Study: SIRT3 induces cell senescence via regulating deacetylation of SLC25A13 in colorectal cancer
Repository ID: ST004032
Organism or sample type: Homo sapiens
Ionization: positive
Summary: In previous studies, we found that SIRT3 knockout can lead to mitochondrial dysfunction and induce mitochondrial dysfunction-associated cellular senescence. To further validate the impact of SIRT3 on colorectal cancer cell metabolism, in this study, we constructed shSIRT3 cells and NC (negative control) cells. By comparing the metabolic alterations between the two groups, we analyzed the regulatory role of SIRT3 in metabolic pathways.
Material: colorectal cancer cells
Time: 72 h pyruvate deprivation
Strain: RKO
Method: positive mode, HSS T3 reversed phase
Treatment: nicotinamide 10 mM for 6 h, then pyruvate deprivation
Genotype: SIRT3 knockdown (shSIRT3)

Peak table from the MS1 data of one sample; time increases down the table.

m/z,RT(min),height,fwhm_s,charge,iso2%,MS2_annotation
243.0864,9.46,3.7e7,5,1,-,lumichrome; C12H10N4O2 [M+H]+
84.0810,9.48,2.8e7,6,-,-,C5H10N+
130.0494,9.51,6.8e6,40,-,-,
84.0811,9.55,2.3e7,6,-,-,C5H10N+
246.2414,9.68,1.2e8,5,1,1,C14H32NO2+
202.2155,9.71,1.3e7,4,1,-,
456.1232,9.76,9.5e6,6,1,7,
262.2362,9.76,8.7e6,5,1,-,C14H32NO3+
84.0810,9.87,2.9e7,7,-,-,
130.0494,9.92,7.3e6,14,-,-,
355.0614,10.00,6.1e6,19,-,-,
171.1483,10.05,3.9e7,6,1,-,C9H19N2O+
152.0157,10.13,6.0e6,6,1,5,
216.1947,10.15,6.3e6,5,1,-,C12H26NO2+
147.0909,10.18,9.9e6,35,-,-,C9H11N2+
84.0810,10.19,3.2e7,22,-,-,C5H10N+
274.2724,10.23,1.0e9,5,1,1,
130.0493,10.24,7.5e6,17,-,-,
230.2466,10.26,1.3e8,5,1,1,
318.2984,10.26,2.2e7,5,1,-,
367.1301,10.26,1.1e7,6,1,4,
290.2673,10.29,6.3e7,5,1,1,
272.2568,10.35,2.6e7,5,1,1,C16H34NO2+
438.2955,10.38,7.9e6,54,1,-,LPE O-16:1; C21H44NO6P [M+H]+
226.1789,10.40,3.4e7,5,1,-,
244.1894,10.40,3.1e7,5,1,-,C13H26NO3+
266.1711,10.40,1.2e7,5,1,-,C13H25NNaO3+
130.0494,10.42,7.8e6,18,-,-,
288.2881,10.48,1.4e7,5,1,-,
154.9894,10.48,1.1e7,38,-,-,
98.5120,10.48,6.2e6,47,-,-,
147.0909,10.51,1.1e7,20,-,-,C9H11N2+
83.0606,10.53,2.6e7,35,-,-,
298.2724,10.57,1.4e7,5,1,-,
84.0810,10.59,3.1e7,25,-,-,C5H10N+
246.1509,10.59,1.2e7,12,1,5,
154.9894,10.61,1.0e7,4,-,-,
147.0909,10.64,1.2e7,11,-,-,C9H11N2+
111.0200,10.67,1.7e7,26,-,-,
302.3037,10.70,2.8e8,5,1,2,
83.0606,10.73,2.5e7,16,-,-,
258.2777,10.75,2.9e7,5,1,-,
318.2985,10.75,1.5e7,5,1,-,C18H40NO3+
496.3374,10.78,1.9e8,23,1,5,LPC 16:0; C24H50NO7P [M+H]+
518.3191,10.79,9.0e6,11,1,5,LPC 16:0; C24H50NO7P [M+Na]+
84.0810,10.84,2.6e7,12,-,-,C5H10N+
163.0382,10.84,8.8e6,7,1,-,
300.2881,10.86,2.5e7,6,1,-,
282.2776,10.86,1.6e7,8,1,2,C18H36NO+
83.0606,10.87,2.6e7,4,-,-,
154.9894,10.87,1.2e7,20,-,-,
98.5121,10.87,5.8e6,10,-,-,
83.0606,10.92,2.5e7,4,-,-,
304.2982,10.96,1.3e8,5,1,2,C21H38N [M]+
345.0850,10.98,1.1e7,7,1,-,
187.1254,11.01,7.0e7,5,1,5,
199.1795,11.01,3.9e7,6,1,-,C11H23N2O+
83.0606,11.01,2.9e7,13,-,-,
203.1202,11.01,2.1e7,6,1,4,
149.0226,11.02,1.5e7,5,1,-,
223.0953,11.02,5.8e6,5,1,-,
228.1946,11.04,2.1e7,6,1,-,C13H26NO2+
111.0200,11.06,2.3e7,57,-,-,
112.0177,11.06,9.4e6,85,-,-,
130.0494,11.07,8.2e6,44,-,-,
464.3112,11.09,1.3e7,24,1,-,C23H47NO6P+
330.3348,11.10,7.5e7,4,1,3,C20H44NO2+
286.3088,11.15,6.4e6,5,1,-,
139.9872,11.19,7.2e6,85,1,39,
356.3502,11.21,2.8e7,6,1,4,
84.0811,11.21,2.5e7,4,-,-,
255.1576,11.27,6.5e6,4,1,-,C14H23O4+
522.3530,11.28,1.7e8,17,1,6,LPC 18:1; C26H52NO7P [M+H]+
332.3292,11.28,5.2e7,4,1,3,C23H42N [M]+
225.1949,11.28,3.2e7,4,1,-,C13H24N2O [M+H]+
544.3345,11.31,8.7e6,18,1,-,LPC 18:1; C26H52NO7P [M+Na]+
158.1532,11.31,5.5e6,5,1,-,
154.9894,11.33,9.6e6,36,-,-,
297.1316,11.37,6.5e6,4,1,-,C15H21O6+
84.0810,11.39,2.9e7,33,-,-,C5H10N+
307.2614,11.39,1.4e7,10,1,-,
147.0910,11.42,1.6e7,41,-,-,C9H11N2+
358.3660,11.43,1.9e7,5,1,3,C22H48NO2+
156.1196,11.43,5.7e6,37,1,-,
468.3062,11.50,3.3e7,5,1,4,LPC 14:0; C22H46NO7P [M+H]+
147.0910,11.51,1.7e7,12,-,-,C9H11N2+
327.0063,11.55,2.6e7,5,1,93,
357.2979,11.55,1.4e7,5,1,-,MG 18:1; C21H40O4 [M+H]+
98.9841,11.55,8.0e6,4,-,-,
331.0003,11.55,7.6e6,5,1,12,
339.2875,11.55,5.6e6,6,1,-,C21H39O3+
426.2591,11.57,6.4e6,5,1,-,
376.2574,11.61,1.4e8,4,1,3,
421.3150,11.61,6.8e7,5,1,4,
393.2838,11.61,6.7e7,4,1,3,
398.2392,11.61,5.2e7,5,1,3,
773.4890,11.61,1.0e7,4,1,12,
468.3062,11.64,1.5e8,5,1,4,LPC 14:0; C22H46NO7P [M+H]+
452.2747,11.64,3.1e7,5,1,-,LPE 16:1; C21H42NO7P [M+H]+
414.2129,11.64,6.9e6,5,-,-,
415.2092,11.66,1.4e8,4,1,4,
437.1910,11.66,3.2e7,4,1,6,
453.1647,11.66,1.3e7,4,1,6,
119.0851,11.66,1.1e7,4,1,-,
490.2877,11.66,7.5e6,5,1,-,LPC 14:0; C22H46NO7P [M+Na]+
432.2357,11.67,3.4e7,4,1,5,
83.0606,11.67,3.3e7,68,-,-,
460.2668,11.67,3.2e7,5,1,4,C26H38NO6+
482.3580,11.67,1.4e7,14,1,5,LPC O-16:0; C24H52NO6P [M+H]+
215.1565,11.71,2.2e7,4,1,4,
231.1513,11.71,5.4e6,5,-,-,
452.2748,11.77,6.8e7,5,1,4,LPE 16:1; C21H42NO7P [M+H]+
110.0199,11.79,2.6e7,111,-,-,
510.3529,11.80,6.7e6,35,1,-,
84.0810,11.83,2.9e7,27,-,-,C5H10N+
494.3217,11.86,2.3e8,6,1,4,
147.0909,11.86,2.3e7,14,-,-,C9H11N2+
516.3033,11.86,1.3e7,7,1,-,
502.2901,11.88,4.1e7,4,1,-,
478.2902,11.89,2.0e7,5,1,-,
243.2543,11.89,8.0e6,5,2,-,
480.3423,11.89,6.2e6,18,1,-,C24H51NO6P+
526.2900,11.92,2.2e7,5,1,-,LPE 22:6; C27H44NO7P [M+H]+
147.0909,11.97,2.5e7,6,-,-,C9H11N2+
478.2903,12.01,3.2e7,5,1,-,
520.3370,12.01,2.1e7,6,1,-,LPC 18:2; C26H50NO7P [M+H]+
568.3366,12.01,9.7e6,6,1,6,LPC 22:6; C30H50NO7P [M+H]+
528.3058,12.01,7.9e6,5,1,-,LPE 22:5; C27H46NO7P [M+H]+
508.3735,12.01,5.6e6,23,1,-,
228.1946,12.04,7.3e6,11,1,-,C13H26NO2+
226.1789,12.04,6.2e6,11,1,-,C13H24NO2+
174.1269,12.05,1.5e7,4,1,-,2;2;4-Trimethyl-1;2-dihydroquinoline; C12H15N [M+H]+
482.3217,12.10,6.7e7,11,1,4,
147.0909,12.10,5.8e7,8,-,-,C9H11N2+
544.3368,12.10,1.2e7,6,1,-,LPC 20:4; C28H50NO7P [M+H]+
288.1974,12.14,1.5e7,6,1,4,
504.3052,12.14,7.5e6,6,1,-,
520.3371,12.16,3.4e7,8,1,-,LPC 18:2; C26H50NO7P [M+H]+
701.5549,12.16,1.3e7,31,1,-,SM 34:2;O2; C39H77N2O6P [M+H]+
466.2903,12.16,9.9e6,5,1,-,C22H45NO7P+
806.5642,12.16,6.3e6,35,1,-,PC 38:6; C46H80NO8P [M+H]+
734.5646,12.17,2.9e7,33,1,-,
200.1998,12.17,1.3e7,4,1,-,
508.3371,12.17,9.1e6,9,1,-,
784.5792,12.17,7.0e6,33,1,-,
112.0177,12.17,6.9e6,15,-,-,
746.5630,12.17,6.5e6,33,-,-,
342.2760,12.17,6.4e6,14,2,-,
786.5961,12.18,7.2e7,33,1,-,PC 36:2; C44H84NO8P [M+H]+
758.5648,12.18,2.2e7,33,1,-,PC 34:2; C42H80NO8P [M+H]+
703.5706,12.18,2.0e7,34,1,15,
111.0200,12.18,1.8e7,13,-,-,
343.2839,12.18,1.4e7,13,2,-,
454.2902,12.18,1.4e7,4,1,-,LPE 16:0; C21H44NO7P [M+H]+
718.5336,12.18,1.2e7,18,1,17,
731.5372,12.18,8.4e6,21,-,-,
352.2891,12.18,7.2e6,14,2,-,
744.5851,12.18,7.0e6,37,-,-,
84.5084,12.18,6.8e6,20,-,-,
760.5809,12.20,1.7e8,33,1,13,PC 34:1; C42H82NO8P [M+H]+
704.5184,12.20,2.2e7,35,1,-,PC 30:1; C38H74NO8P [M+H]+
718.5699,12.20,2.0e7,37,1,12,PC O-32:1; C40H80NO7P [M+H]+
84.0810,12.20,1.4e7,16,-,-,C5H10N+
748.5216,12.20,7.0e6,20,1,-,
147.0909,12.21,9.0e7,7,-,-,C9H11N2+
706.5338,12.21,1.4e7,32,1,12,PC 30:0; C38H76NO8P [M+H]+
724.5227,12.21,5.6e6,18,-,-,
732.5494,12.23,4.7e7,32,1,-,
730.5338,12.23,1.9e7,32,-,-,PC 32:2; C40H76NO8P [M+H]+
744.5488,12.23,1.6e7,18,1,-,
148.0861,12.26,1.1e7,11,1,-,
504.3057,12.26,6.4e6,5,1,-,
228.1946,12.29,1.3e7,6,1,-,C13H26NO2+
226.1789,12.29,7.8e6,6,1,-,
108.0806,12.29,7.3e6,15,-,-,C7H10N+
244.1894,12.29,7.0e6,6,1,-,C13H26NO3+
148.0861,12.31,1.1e7,10,1,-,
147.0909,12.33,1.0e8,11,1,-,C9H11N2+
334.3084,12.33,2.5e7,10,1,3,C22H40NO+
369.3494,12.33,2.4e7,28,1,5,C27H45+
214.2153,12.33,5.8e6,4,-,-,
454.2902,12.37,2.3e7,8,1,4,LPE 16:0; C21H44NO7P [M+H]+
480.3059,12.42,2.9e7,8,1,-,LPE 18:1; C23H46NO7P [M+H]+
399.2482,12.42,1.3e7,4,1,-,C18H39O7P [M+H]+
108.0806,12.42,8.4e6,12,-,-,C7H10N+
421.2299,12.42,6.7e6,4,-,-,C18H39NaO7P+
147.0909,12.43,9.0e7,6,-,-,C9H11N2+
149.0225,12.48,6.9e7,3,1,-,
279.1574,12.49,1.0e8,3,1,2,
344.2598,12.49,2.0e7,31,-,-,C19H38NO2S+
190.0488,12.49,1.0e7,3,1,-,
294.1503,12.49,8.1e6,3,-,-,
205.0848,12.49,7.9e6,3,-,-,
782.5625,12.52,4.3e7,5,1,-,C42H82NNaO8P+
808.5780,12.52,2.1e7,5,1,16,
754.5316,12.52,1.7e7,5,1,-,
496.3370,12.52,1.1e7,11,1,5,LPC 16:0; C24H50NO7P [M+H]+
780.5475,12.52,9.0e6,7,1,-,C42H80NNaO8P+
756.5468,12.52,7.9e6,5,1,-,
726.5005,12.52,7.3e6,5,1,-,C38H74NNaO8P+
728.5171,12.52,5.6e6,7,1,-,
752.5152,12.52,5.6e6,5,1,-,C40H76NO8P [M+Na]+
226.1578,12.56,1.2e8,4,1,-,C16H20N+
136.1114,12.59,8.7e6,41,-,-,C9H14N+
147.0909,12.61,8.8e7,21,-,-,C9H11N2+
122.0960,12.61,2.6e7,73,1,-,C8H12N+
108.0806,12.61,9.7e6,29,-,-,C7H10N+
270.2776,12.63,9.8e6,6,1,-,C17H36NO+
110.0199,12.67,8.1e7,5,-,-,
89.5068,12.67,7.7e6,5,-,-,
182.9843,12.69,1.2e7,5,1,6,
154.9894,12.69,1.2e7,5,1,-,
98.5120,12.69,1.1e7,5,-,-,
205.0161,12.69,9.2e6,5,1,-,
110.5215,12.69,7.2e6,5,-,-,
105.0422,12.69,7.1e6,6,1,-,
104.1069,12.69,6.7e6,5,1,-,C5H14NO+
298.3087,12.72,5.5e6,6,1,-,
124.0865,12.83,7.8e7,55,1,-,C6H10N3+
136.1114,12.83,7.0e6,4,-,-,C9H14N+
284.2931,12.86,6.0e6,12,1,-,C18H38NO+
147.0909,12.94,8.8e7,8,-,-,C9H11N2+
280.2618,12.94,1.4e7,5,1,-,
148.0860,12.94,8.7e6,9,-,-,
136.1114,12.94,8.4e6,8,-,-,C9H14N+
256.2619,12.94,7.3e6,15,1,-,
310.3086,12.98,5.8e7,6,1,2,
336.3240,12.98,1.4e7,5,1,3,
329.2455,13.00,7.2e6,4,1,-,C22H33O2+
338.3397,13.11,6.3e6,9,1,-,
148.0861,13.13,8.8e6,11,-,-,
300.2879,13.13,6.4e6,5,1,-,Palmitoylethanolamide; C18H37NO2 [M+H]+
147.0909,13.14,8.5e7,9,-,-,C9H11N2+
108.0806,13.14,9.1e6,12,-,-,
136.1114,13.14,7.8e6,14,-,-,C9H14N+
305.2457,13.17,1.3e7,5,1,-,
336.3241,13.22,1.4e8,6,1,3,
782.5624,13.22,3.9e7,6,1,13,C42H82NNaO8P+
808.5779,13.22,1.8e7,6,1,15,
754.5313,13.22,1.5e7,6,1,-,
780.5470,13.22,7.2e6,6,1,-,C42H80NNaO8P+
756.5465,13.22,6.7e6,6,1,-,
726.5003,13.22,6.6e6,6,1,-,C38H74NNaO8P+
319.2976,13.22,6.6e6,7,1,-,C22H39O+
752.5157,13.22,5.9e6,6,1,-,C40H76NO8P [M+Na]+
326.3034,13.25,1.2e7,5,1,-,
144.9814,13.25,9.1e6,10,1,48,
316.2287,13.25,7.5e6,7,1,6,C17H34NO2S+
148.0861,13.28,8.6e6,11,-,-,
282.2200,13.28,6.9e6,5,1,-,
147.0909,13.35,9.4e7,9,-,-,C9H11N2+
148.0861,13.36,9.6e6,7,-,-,
256.2620,13.39,2.1e7,5,1,1,
147.0909,13.42,1.0e8,5,-,-,C9H11N2+
282.2201,13.42,3.8e7,4,1,-,
144.9815,13.42,7.9e6,7,-,-,
108.0806,13.44,8.9e6,16,-,-,C7H10N+
496.3371,13.46,2.2e7,3,1,4,LPC 16:0; C24H50NO7P [M+H]+
118.0859,13.46,1.2e7,3,-,-,
224.1269,13.46,9.8e6,5,-,-,
703.5706,13.46,6.2e6,4,1,13,
111.0200,13.47,4.7e8,4,1,6,
112.0177,13.47,1.8e8,4,-,-,
139.9872,13.47,1.7e8,4,1,-,
131.5330,13.47,9.8e7,4,-,-,
109.5215,13.47,8.1e7,3,-,-,
480.3061,13.47,8.1e7,4,1,4,LPE 18:1; C23H46NO7P [M+H]+
102.0338,13.47,7.9e7,3,-,-,
184.9846,13.47,7.1e7,4,-,-,
181.0135,13.47,6.0e7,4,1,40,
207.0165,13.47,4.3e7,5,1,38,
111.5217,13.47,4.0e7,3,-,-,
132.5306,13.47,3.8e7,5,-,-,
90.5070,13.47,3.8e7,6,-,-,
186.9800,13.47,2.7e7,3,-,-,
167.0120,13.47,2.4e7,3,-,-,
181.9873,13.47,2.3e7,3,-,-,
122.5467,13.47,1.9e7,3,-,-,
223.9872,13.47,1.7e7,3,-,-,
98.0136,13.47,1.6e7,3,-,-,
153.9926,13.47,1.6e7,3,-,-,
112.5194,13.47,1.4e7,3,-,-,
90.5260,13.47,1.3e7,3,-,-,
289.1294,13.47,1.3e7,3,2,-,
111.5187,13.47,1.2e7,3,-,-,
99.5123,13.47,1.1e7,4,-,-,
81.5207,13.47,1.1e7,3,-,-,
132.0346,13.47,1.1e7,3,-,-,
139.0172,13.47,9.3e6,4,-,-,
195.9925,13.47,8.6e6,12,-,-,
143.9802,13.47,8.6e6,3,-,-,
438.2955,13.47,8.4e6,5,1,-,
110.0230,13.47,8.4e6,3,-,-,
89.0084,13.47,8.0e6,3,-,-,
94.0452,13.47,7.7e6,3,-,-,
140.9950,13.47,7.2e6,3,-,-,
524.3683,13.47,6.8e6,4,1,-,
112.5178,13.47,6.5e6,3,-,-,
454.2903,13.47,6.3e6,4,-,-,
280.1431,13.47,6.3e6,3,-,-,
114.0163,13.47,6.0e6,3,-,-,
99.5312,13.47,5.9e6,3,-,-,
98.9611,13.47,5.8e6,3,-,-,
102.5355,13.47,5.7e6,3,-,-,
466.3268,13.47,5.6e6,5,1,-,
156.9899,13.48,3.2e7,6,1,38,
84.0810,13.48,2.4e7,4,-,-,
120.0252,13.48,2.0e7,4,-,-,
205.0161,13.48,1.8e7,6,1,-,
165.9821,13.48,1.2e7,12,1,9,
130.5211,13.48,1.0e7,5,-,-,
121.0229,13.48,8.6e6,3,-,-,
267.6160,13.48,7.5e6,7,2,-,
154.9895,13.50,1.1e8,3,-,-,
83.0606,13.50,3.2e7,15,1,-,
89.5068,13.51,2.9e7,5,-,-,
130.5328,13.51,7.7e6,14,-,-,
110.0199,13.53,3.2e8,16,-,-,
182.9843,13.53,6.9e7,15,1,-,
110.5215,13.53,2.6e7,16,-,-,
109.0223,13.53,2.2e7,14,1,-,
224.0105,13.53,6.6e6,13,-,-,
138.9947,13.54,1.3e7,14,-,-,
98.5121,13.55,5.8e7,17,-,-,
113.9634,13.55,3.1e7,8,-,-,
141.9579,13.55,7.2e6,16,-,-,
154.9895,13.57,1.7e8,15,1,-,
152.9942,13.57,1.1e7,16,-,-,
102.0338,13.57,9.4e6,10,-,-,
130.0494,13.57,7.8e6,35,-,-,
84.0810,13.58,1.6e7,18,-,-,C5H10N+
196.0158,13.60,1.7e7,14,-,-,
83.0606,13.77,2.5e7,4,-,-,
83.0606,13.81,2.1e7,12,-,-,
282.9088,13.81,1.9e7,9,-,-,
169.9765,13.93,1.4e7,49,-,-,
199.9869,13.99,1.5e7,47,-,-,
83.0606,14.01,1.5e7,11,-,-,
171.9921,14.03,1.5e7,46,-,-,
84.0810,14.22,2.3e7,11,-,-,
130.0494,14.24,7.3e6,20,-,-,
110.0199,14.39,7.7e6,10,-,-,
84.0811,14.71,2.7e7,4,-,-,
